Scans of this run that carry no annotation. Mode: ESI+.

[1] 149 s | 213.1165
- 77.043 (7)
- 95.053 (15)
- 105.037 (100)
- 105.075 (3)
- 106.041 (5)
- 107.053 (3)
- 123.050 (3)
- 149.064 (38)
- 150.068 (6)
- 167.075 (10)

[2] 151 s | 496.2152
- 153.059 (23)
- 154.068 (6)
- 167.075 (5)
- 170.062 (8)
- 185.086 (100)
- 186.090 (11)
- 197.086 (8)
- 209.086 (12)
- 227.097 (8)
- 251.132 (8)

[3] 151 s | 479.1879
- 167.074 (27)
- 178.067 (24)
- 185.086 (66)
- 194.063 (52)
- 197.086 (70)
- 209.087 (79)
- 227.097 (40)
- 251.099 (26)
- 251.132 (100)
- 263.097 (21)

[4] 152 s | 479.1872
- 167.075 (64)
- 178.067 (32)
- 185.086 (100)
- 194.063 (89)
- 197.085 (82)
- 209.086 (91)
- 227.098 (68)
- 251.097 (29)
- 251.134 (85)
- 263.099 (32)

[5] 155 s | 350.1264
- 106.069 (100)
- 114.004 (23)
- 114.041 (18)
- 118.069 (23)
- 146.064 (15)
- 160.047 (36)
- 164.058 (17)
- 165.070 (13)
- 174.060 (22)
- 192.054 (22)

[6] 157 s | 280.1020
- 92.053 (36)
- 108.048 (61)
- 110.063 (6)
- 122.075 (8)
- 124.091 (100)
- 125.093 (9)
- 156.016 (47)
- 186.039 (12)
- 204.050 (62)
- 213.120 (19)

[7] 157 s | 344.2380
- 89.063 (84)
- 105.037 (100)
- 106.042 (8)
- 133.090 (68)
- 134.095 (4)
- 163.080 (92)
- 164.083 (12)
- 177.117 (20)
- 239.156 (4)
- 327.211 (11)

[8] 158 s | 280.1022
- 92.053 (36)
- 108.048 (59)
- 110.064 (6)
- 122.075 (9)
- 124.091 (100)
- 125.094 (8)
- 156.016 (49)
- 186.039 (13)
- 204.050 (61)
- 213.120 (20)

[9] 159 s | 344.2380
- 89.063 (33)
- 105.037 (100)
- 106.041 (6)
- 133.091 (34)
- 163.080 (82)
- 164.083 (10)
- 177.118 (8)
- 185.090 (3)
- 283.184 (3)
- 327.211 (3)

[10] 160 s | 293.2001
- 81.073 (14)
- 102.095 (55)
- 123.122 (34)
- 128.111 (7)
- 139.043 (12)
- 145.053 (55)
- 202.114 (100)
- 203.115 (7)
- 215.029 (14)
- 228.130 (8)

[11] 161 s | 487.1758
- 105.038 (8)
- 209.086 (21)
- 215.029 (6)
- 241.151 (7)
- 251.136 (8)
- 283.034 (12)
- 283.161 (7)
- 301.081 (100)
- 302.084 (15)
- 303.073 (7)

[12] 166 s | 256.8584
- 81.073 (23)
- 84.084 (22)
- 99.048 (9)
- 102.095 (100)
- 105.037 (12)
- 123.120 (39)
- 128.111 (14)
- 145.054 (43)
- 163.081 (10)
- 202.114 (64)

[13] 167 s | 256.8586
- 81.072 (23)
- 84.084 (25)
- 85.068 (8)
- 95.089 (7)
- 102.095 (100)
- 105.037 (13)
- 123.121 (35)
- 128.111 (16)
- 145.053 (41)
- 202.113 (41)

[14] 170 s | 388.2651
- 89.063 (100)
- 90.066 (4)
- 107.071 (3)
- 131.072 (2)
- 133.090 (93)
- 134.093 (6)
- 177.118 (32)
- 233.079 (2)
- 283.182 (3)
- 371.237 (11)

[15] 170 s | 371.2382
- 87.049 (8)
- 89.063 (100)
- 105.035 (10)
- 133.090 (60)
- 149.065 (16)
- 177.116 (16)
- 187.034 (7)
- 209.053 (8)
- 215.032 (8)
- 233.079 (7)

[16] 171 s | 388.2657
- 89.064 (100)
- 90.067 (8)
- 105.037 (9)
- 107.074 (5)
- 133.090 (69)
- 149.063 (5)
- 177.118 (15)
- 197.017 (5)
- 233.084 (6)
- 371.237 (9)

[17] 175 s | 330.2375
- 105.037 (23)
- 116.111 (10)
- 123.120 (3)
- 149.064 (100)
- 150.068 (5)

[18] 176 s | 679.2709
- 337.115 (53)
- 338.118 (9)
- 365.147 (100)
- 366.151 (22)
- 367.154 (2)

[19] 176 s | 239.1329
- 95.054 (7)
- 105.037 (78)
- 105.074 (7)
- 135.048 (100)
- 136.052 (7)
- 163.083 (16)
- 179.075 (10)
- 207.102 (8)
- 215.026 (6)
- 239.133 (44)

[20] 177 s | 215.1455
- 67.057 (8)
- 91.058 (14)
- 93.074 (13)
- 95.089 (15)
- 109.105 (36)
- 119.089 (8)
- 136.117 (11)
- 137.102 (16)
- 154.128 (100)
- 155.132 (9)

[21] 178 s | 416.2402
- 102.094 (8)
- 115.042 (12)
- 123.121 (28)
- 145.055 (16)
- 159.070 (37)
- 202.115 (58)
- 216.130 (100)
- 217.134 (13)
- 242.147 (7)
- 416.241 (20)

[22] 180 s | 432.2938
- 87.048 (5)
- 89.063 (100)
- 107.074 (4)
- 133.091 (93)
- 134.094 (7)
- 177.118 (31)
- 221.145 (5)
- 231.061 (7)
- 249.074 (7)
- 415.266 (11)

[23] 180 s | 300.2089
- 99.048 (18)
- 102.095 (91)
- 123.122 (44)
- 145.054 (55)
- 159.070 (25)
- 202.114 (100)
- 213.051 (18)
- 216.130 (28)
- 231.061 (35)
- 249.072 (27)

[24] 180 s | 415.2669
- 89.063 (43)
- 123.121 (27)
- 133.091 (32)
- 145.056 (24)
- 159.071 (16)
- 202.113 (100)
- 216.131 (32)
- 231.059 (17)
- 239.134 (60)
- 241.113 (20)

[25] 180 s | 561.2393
- 213.051 (11)
- 231.062 (39)
- 232.065 (4)
- 249.073 (79)
- 250.076 (7)
- 337.116 (5)
- 387.145 (100)
- 388.148 (20)
- 389.152 (4)
- 405.155 (5)

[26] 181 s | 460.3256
- 213.052 (10)
- 229.085 (8)
- 231.061 (34)
- 233.086 (16)
- 247.093 (23)
- 249.073 (64)
- 287.088 (33)
- 305.101 (100)
- 396.163 (9)
- 440.191 (10)

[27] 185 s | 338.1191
- 105.038 (91)
- 179.008 (25)
- 215.031 (40)
- 217.078 (24)
- 235.092 (58)
- 338.119 (100)

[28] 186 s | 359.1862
- 105.038 (65)
- 163.081 (76)
- 164.084 (7)
- 181.061 (8)
- 199.071 (23)
- 215.068 (9)
- 217.082 (62)
- 233.080 (10)
- 235.094 (100)
- 236.099 (5)

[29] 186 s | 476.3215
- 87.048 (5)
- 89.063 (87)
- 90.067 (5)
- 133.090 (100)
- 134.095 (8)
- 177.118 (40)
- 221.147 (6)
- 265.151 (6)
- 267.165 (10)
- 459.295 (13)

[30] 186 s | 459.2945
- 89.063 (99)
- 105.038 (11)
- 133.091 (100)
- 134.094 (13)
- 149.062 (5)
- 177.118 (27)
- 233.082 (9)
- 246.141 (8)
- 251.135 (6)
- 253.149 (6)

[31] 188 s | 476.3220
- 89.063 (58)
- 133.092 (100)
- 177.121 (25)
- 216.130 (14)
- 233.086 (17)
- 260.120 (17)
- 265.151 (24)
- 267.165 (20)
- 279.148 (17)
- 459.295 (14)

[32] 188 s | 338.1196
- 105.038 (50)
- 137.066 (35)
- 149.065 (42)
- 163.073 (40)
- 167.077 (53)
- 181.056 (55)
- 277.202 (48)
- 285.075 (39)
- 323.209 (43)
- 338.119 (100)

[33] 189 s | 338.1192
- 95.056 (16)
- 105.038 (59)
- 123.085 (19)
- 181.058 (40)
- 197.021 (16)
- 215.029 (44)
- 277.201 (18)
- 323.203 (36)
- 338.121 (100)

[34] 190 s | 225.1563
- 91.058 (8)
- 98.063 (14)
- 105.037 (20)
- 116.074 (11)
- 119.091 (7)
- 121.033 (100)
- 123.085 (14)
- 149.064 (8)
- 149.099 (10)
- 165.060 (23)

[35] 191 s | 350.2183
- 99.047 (20)
- 123.120 (34)
- 143.099 (63)
- 145.055 (46)
- 153.059 (10)
- 159.073 (22)
- 202.115 (100)
- 216.130 (44)
- 250.162 (10)
- 324.235 (11)

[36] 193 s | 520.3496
- 87.048 (5)
- 89.063 (74)
- 90.067 (3)
- 133.091 (100)
- 134.095 (7)
- 177.119 (31)
- 221.146 (5)
- 337.116 (6)
- 503.324 (15)
- 504.331 (4)

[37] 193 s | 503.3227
- 89.063 (99)
- 133.091 (100)
- 134.093 (10)
- 177.118 (22)
- 251.134 (9)
- 261.120 (19)
- 262.123 (11)
- 265.148 (16)
- 267.164 (15)
- 291.132 (14)

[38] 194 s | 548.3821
- 133.091 (4)
- 181.057 (6)
- 233.087 (17)
- 267.167 (3)
- 307.158 (2)
- 323.156 (4)
- 337.116 (100)
- 338.121 (20)
- 339.122 (4)
- 365.147 (3)

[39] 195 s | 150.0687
- 77.043 (21)
- 95.053 (39)
- 96.057 (4)
- 105.039 (100)
- 106.043 (11)

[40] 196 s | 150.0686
- 77.042 (23)
- 95.053 (39)
- 96.056 (4)
- 105.039 (100)
- 106.040 (8)

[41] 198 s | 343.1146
- 105.038 (63)
- 106.042 (5)
- 140.052 (8)
- 153.061 (7)
- 155.075 (4)
- 163.081 (54)
- 164.085 (6)
- 181.056 (100)
- 182.060 (10)
- 341.205 (4)

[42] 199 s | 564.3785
- 89.063 (68)
- 133.091 (100)
- 134.095 (8)
- 177.118 (38)
- 249.120 (27)
- 307.162 (12)
- 319.117 (9)
- 337.117 (24)
- 365.149 (9)
- 547.351 (20)

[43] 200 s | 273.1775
- 95.052 (5)
- 105.038 (15)
- 109.071 (4)
- 149.064 (9)
- 151.081 (6)
- 203.060 (4)
- 257.076 (4)
- 273.178 (100)

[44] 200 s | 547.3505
- 89.063 (9)
- 133.092 (10)
- 233.088 (16)
- 263.089 (5)
- 267.167 (20)
- 301.105 (9)
- 307.162 (21)
- 319.116 (14)
- 337.117 (100)
- 338.121 (23)

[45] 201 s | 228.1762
- 81.074 (28)
- 95.089 (30)
- 97.069 (37)
- 105.039 (47)
- 107.090 (32)
- 109.105 (100)
- 123.085 (77)
- 133.107 (49)
- 149.065 (27)
- 151.118 (71)

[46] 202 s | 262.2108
- 105.038 (33)
- 109.106 (66)
- 123.085 (84)
- 133.106 (32)
- 149.139 (25)
- 151.118 (100)
- 173.140 (26)
- 191.149 (23)
- 197.022 (22)
- 209.162 (51)

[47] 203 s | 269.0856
- 105.038 (8)
- 147.049 (3)
- 179.009 (4)
- 197.020 (9)
- 215.030 (9)
- 249.155 (11)
- 267.167 (100)

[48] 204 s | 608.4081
- 87.048 (3)
- 89.064 (28)
- 133.092 (43)
- 177.119 (17)
- 221.147 (3)
- 267.167 (100)
- 268.170 (13)
- 365.150 (15)
- 591.382 (9)
- 608.409 (4)

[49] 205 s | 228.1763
- 93.073 (32)
- 95.089 (36)
- 105.075 (39)
- 107.090 (47)
- 109.106 (100)
- 121.106 (30)
- 123.085 (91)
- 133.107 (57)
- 149.139 (43)
- 151.117 (99)

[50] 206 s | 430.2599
- 99.049 (6)
- 102.095 (7)
- 115.044 (17)
- 123.121 (18)
- 159.072 (36)
- 176.098 (5)
- 216.131 (100)
- 217.136 (11)
- 242.149 (7)
- 430.259 (11)

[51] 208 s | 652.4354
- 89.063 (25)
- 133.091 (49)
- 177.119 (23)
- 221.146 (6)
- 265.175 (3)
- 337.117 (100)
- 338.120 (19)
- 635.408 (12)
- 636.412 (4)
- 652.435 (6)

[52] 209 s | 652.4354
- 89.064 (12)
- 133.091 (20)
- 177.119 (7)
- 307.163 (4)
- 337.117 (100)
- 338.121 (18)
- 339.124 (3)
- 635.409 (4)
- 652.438 (3)

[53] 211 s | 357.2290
- 99.048 (37)
- 105.038 (69)
- 115.043 (18)
- 123.121 (41)
- 143.100 (49)
- 145.055 (28)
- 159.071 (56)
- 163.082 (87)
- 202.116 (81)
- 216.131 (100)

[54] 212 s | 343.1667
- 105.038 (95)
- 106.041 (5)
- 111.083 (3)
- 151.086 (3)
- 163.082 (100)
- 164.085 (13)
- 181.056 (10)
- 245.081 (3)
- 263.094 (5)
- 341.170 (26)

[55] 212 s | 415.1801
- 171.039 (3)
- 189.051 (4)
- 209.058 (5)
- 227.069 (30)
- 245.080 (93)
- 246.084 (8)
- 263.091 (100)
- 264.095 (10)
- 281.102 (6)
- 415.181 (7)

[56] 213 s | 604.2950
- 227.068 (6)
- 245.079 (26)
- 246.083 (2)
- 263.091 (65)
- 264.094 (7)
- 281.102 (5)
- 415.180 (100)
- 416.184 (21)
- 417.183 (4)
- 433.190 (5)

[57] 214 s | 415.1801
- 163.048 (4)
- 189.048 (6)
- 205.093 (5)
- 227.069 (28)
- 245.080 (82)
- 246.085 (8)
- 263.090 (100)
- 264.095 (11)
- 281.106 (6)
- 415.183 (6)

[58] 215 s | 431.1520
- 198.042 (14)
- 225.029 (12)
- 232.081 (21)
- 233.085 (14)
- 243.042 (18)
- 245.079 (25)
- 261.051 (100)
- 263.092 (24)
- 279.063 (21)
- 429.167 (15)

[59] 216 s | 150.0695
- 77.042 (19)
- 95.053 (41)
- 96.057 (3)
- 105.039 (100)
- 106.044 (6)
- 150.068 (4)

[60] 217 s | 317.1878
- 105.038 (21)
- 107.054 (100)
- 108.057 (7)
- 133.070 (24)
- 145.071 (7)
- 147.087 (11)
- 149.066 (65)
- 150.069 (6)
- 161.103 (4)
- 187.120 (8)

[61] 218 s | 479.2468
- 107.054 (100)
- 108.057 (8)
- 133.071 (26)
- 145.071 (7)
- 147.086 (16)
- 149.066 (7)
- 161.103 (8)
- 173.067 (5)
- 187.119 (29)
- 281.165 (16)

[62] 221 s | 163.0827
- 56.969 (9)
- 77.043 (22)
- 91.059 (5)
- 95.054 (25)
- 100.997 (6)
- 105.039 (100)
- 106.044 (8)
- 119.011 (7)
- 137.018 (8)
- 145.023 (7)

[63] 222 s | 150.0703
- 77.043 (23)
- 95.054 (28)
- 105.040 (100)
- 106.044 (8)

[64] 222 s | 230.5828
- 95.054 (11)
- 105.039 (100)
- 106.043 (11)
- 149.067 (55)
- 150.070 (9)
- 160.999 (11)
- 179.010 (24)
- 197.022 (45)
- 215.033 (68)
- 216.036 (7)

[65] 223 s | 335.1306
- 105.039 (85)
- 149.067 (20)
- 163.036 (21)
- 179.010 (21)
- 197.022 (38)
- 207.064 (15)
- 215.033 (58)
- 230.081 (100)
- 267.067 (36)
- 285.078 (52)

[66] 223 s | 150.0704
- 77.043 (25)
- 95.054 (31)
- 105.040 (100)
- 106.044 (8)

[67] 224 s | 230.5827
- 77.043 (7)
- 95.054 (12)
- 105.039 (100)
- 106.043 (10)
- 149.067 (57)
- 150.070 (7)
- 160.999 (11)
- 179.010 (24)
- 197.022 (43)
- 215.033 (65)

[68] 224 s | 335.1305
- 105.039 (93)
- 149.067 (21)
- 163.036 (23)
- 179.010 (21)
- 181.047 (17)
- 197.022 (41)
- 215.033 (67)
- 230.081 (100)
- 267.067 (35)
- 285.078 (56)

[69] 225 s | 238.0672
- 77.043 (8)
- 95.054 (16)
- 105.039 (100)
- 106.041 (7)
- 149.067 (23)
- 150.992 (58)
- 151.994 (6)
- 169.002 (23)
- 212.994 (13)
- 231.006 (6)

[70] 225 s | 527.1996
- 153.062 (9)
- 154.069 (3)
- 155.078 (5)
- 181.058 (100)
- 182.061 (10)
- 185.090 (23)
- 186.093 (2)
- 199.069 (5)
- 325.107 (7)
- 343.117 (3)

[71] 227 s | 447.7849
- 89.065 (37)
- 105.038 (16)
- 133.092 (47)
- 149.067 (65)
- 177.121 (26)
- 233.089 (76)
- 234.093 (100)
- 235.096 (68)
- 251.094 (16)
- 277.107 (14)

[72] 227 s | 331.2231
- 105.039 (39)
- 149.067 (100)
- 150.069 (10)
- 197.021 (6)
- 215.032 (11)
- 230.080 (10)
- 267.068 (6)
- 285.077 (5)
- 329.209 (8)
- 331.224 (92)

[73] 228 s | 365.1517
- 105.038 (70)
- 149.068 (19)
- 179.010 (18)
- 181.049 (17)
- 215.032 (34)
- 251.138 (60)
- 285.079 (21)
- 349.214 (35)
- 363.197 (22)
- 365.150 (100)

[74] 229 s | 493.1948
- 151.048 (6)
- 197.022 (6)
- 215.033 (11)
- 267.066 (14)
- 283.098 (17)
- 285.078 (24)
- 301.109 (100)
- 302.113 (14)
- 303.043 (12)
- 319.120 (32)

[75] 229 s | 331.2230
- 105.039 (36)
- 149.067 (100)
- 150.070 (12)
- 179.009 (3)
- 197.023 (4)
- 215.031 (5)
- 230.079 (6)
- 285.078 (3)
- 329.208 (4)
- 331.224 (46)

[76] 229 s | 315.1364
- 105.038 (37)
- 106.042 (3)
- 149.067 (100)
- 150.070 (10)
- 215.033 (2)

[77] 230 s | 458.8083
- 89.064 (53)
- 105.038 (17)
- 124.087 (23)
- 133.092 (57)
- 149.067 (26)
- 233.089 (100)
- 247.067 (17)
- 251.135 (20)
- 251.174 (48)
- 285.077 (18)

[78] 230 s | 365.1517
- 105.038 (38)
- 149.067 (20)
- 179.010 (24)
- 197.021 (35)
- 215.032 (55)
- 251.137 (70)
- 285.077 (30)
- 293.148 (24)
- 349.214 (29)
- 365.152 (100)

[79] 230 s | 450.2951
- 102.073 (14)
- 105.038 (16)
- 133.091 (22)
- 149.065 (16)
- 215.033 (13)
- 233.090 (36)
- 237.123 (14)
- 257.081 (59)
- 275.092 (100)
- 285.074 (17)

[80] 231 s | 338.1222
- 105.039 (49)
- 149.067 (21)
- 160.998 (18)
- 179.009 (30)
- 197.022 (59)
- 215.032 (100)
- 216.035 (17)
- 267.064 (28)
- 285.076 (34)
- 338.120 (19)

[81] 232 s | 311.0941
- 92.054 (19)
- 108.049 (36)
- 154.068 (10)
- 155.076 (8)
- 156.018 (41)
- 156.084 (100)
- 157.087 (7)
- 218.032 (8)
- 245.114 (13)
- 311.094 (19)

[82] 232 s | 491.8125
- 89.064 (71)
- 133.092 (100)
- 144.084 (22)
- 149.065 (15)
- 166.099 (15)
- 177.121 (46)
- 215.033 (22)
- 267.067 (22)
- 285.077 (50)
- 301.106 (23)

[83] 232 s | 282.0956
- 84.964 (13)
- 105.039 (59)
- 149.069 (21)
- 173.055 (18)
- 179.008 (27)
- 191.067 (34)
- 197.022 (51)
- 205.132 (13)
- 209.079 (95)
- 215.032 (100)

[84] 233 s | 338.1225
- 105.038 (22)
- 179.010 (17)
- 197.020 (57)
- 215.032 (100)
- 216.033 (8)
- 267.065 (19)
- 285.077 (39)
- 295.059 (8)
- 336.201 (13)
- 338.122 (9)

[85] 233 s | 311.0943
- 92.054 (24)
- 108.049 (39)
- 154.068 (12)
- 155.076 (8)
- 156.019 (39)
- 156.084 (100)
- 173.066 (8)
- 218.033 (7)
- 245.114 (11)
- 311.094 (15)

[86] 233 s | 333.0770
- 105.039 (32)
- 149.067 (100)
- 150.070 (13)
- 179.008 (3)
- 197.020 (6)
- 215.033 (9)
- 230.080 (5)
- 267.065 (3)
- 285.077 (5)
- 331.222 (3)

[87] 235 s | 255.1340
- 77.042 (3)
- 95.054 (4)
- 105.039 (72)
- 106.043 (5)
- 121.033 (3)
- 149.067 (100)
- 150.070 (10)

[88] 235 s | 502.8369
- 89.064 (76)
- 102.073 (30)
- 124.088 (22)
- 133.092 (100)
- 177.120 (31)
- 215.032 (40)
- 267.066 (52)
- 285.077 (72)
- 295.063 (51)
- 313.074 (41)

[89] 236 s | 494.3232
- 89.066 (26)
- 133.092 (26)
- 197.023 (23)
- 215.035 (39)
- 267.066 (51)
- 277.116 (23)
- 283.165 (15)
- 285.077 (100)
- 286.082 (15)
- 303.046 (42)

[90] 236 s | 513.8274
- 89.065 (100)
- 133.092 (76)
- 149.065 (22)
- 177.119 (27)
- 193.167 (18)
- 233.087 (56)
- 277.116 (25)
- 283.039 (33)
- 303.134 (29)
- 305.147 (47)

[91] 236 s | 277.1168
- 105.040 (15)
- 119.090 (9)
- 133.071 (9)
- 149.103 (7)
- 177.124 (8)
- 179.004 (8)
- 197.021 (6)
- 209.078 (7)
- 215.032 (26)
- 277.117 (100)

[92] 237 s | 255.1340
- 77.043 (5)
- 95.052 (7)
- 95.091 (7)
- 105.038 (89)
- 106.041 (8)
- 121.034 (21)
- 149.067 (100)
- 150.073 (7)
- 155.113 (6)
- 157.106 (5)

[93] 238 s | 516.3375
- 73.033 (10)
- 89.064 (39)
- 105.042 (11)
- 133.092 (33)
- 177.120 (12)
- 215.035 (11)
- 233.091 (19)
- 305.149 (100)
- 306.152 (20)
- 307.162 (12)

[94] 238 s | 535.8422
- 89.065 (80)
- 133.093 (100)
- 144.083 (37)
- 155.106 (22)
- 166.099 (38)
- 177.120 (53)
- 221.149 (23)
- 277.105 (22)
- 325.141 (43)
- 337.121 (26)

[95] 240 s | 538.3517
- 73.033 (22)
- 89.064 (100)
- 102.073 (21)
- 124.086 (32)
- 133.093 (98)
- 177.122 (29)
- 277.110 (20)
- 325.141 (71)
- 326.145 (29)
- 337.121 (29)

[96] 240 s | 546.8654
- 89.064 (12)
- 133.092 (16)
- 177.121 (6)
- 233.089 (16)
- 335.196 (2)
- 337.120 (100)
- 338.123 (19)
- 339.126 (3)

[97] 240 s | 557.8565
- 89.065 (90)
- 124.085 (17)
- 133.093 (100)
- 144.084 (41)
- 166.099 (18)
- 177.121 (70)
- 221.147 (18)
- 259.096 (23)
- 277.108 (51)
- 555.216 (21)

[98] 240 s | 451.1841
- 149.067 (10)
- 241.086 (35)
- 259.097 (84)
- 267.064 (9)
- 277.109 (100)
- 283.039 (11)
- 285.074 (11)
- 449.235 (12)
- 449.275 (12)
- 451.188 (19)

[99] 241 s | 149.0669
- 77.043 (25)
- 95.054 (37)
- 105.041 (100)
- 106.043 (10)
- 149.067 (15)

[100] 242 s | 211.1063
- 77.043 (5)
- 95.054 (10)
- 105.039 (100)
- 106.042 (7)
- 149.067 (45)
- 150.070 (4)

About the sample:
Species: Homo sapiens
Acquired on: maXis
Preparation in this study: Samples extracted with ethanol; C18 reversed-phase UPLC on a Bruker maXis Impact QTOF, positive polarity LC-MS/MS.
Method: C18 RP-UPLC maXis Impact positive mode
Clinical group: healthy late preterm infant
Material: oral cavity swab
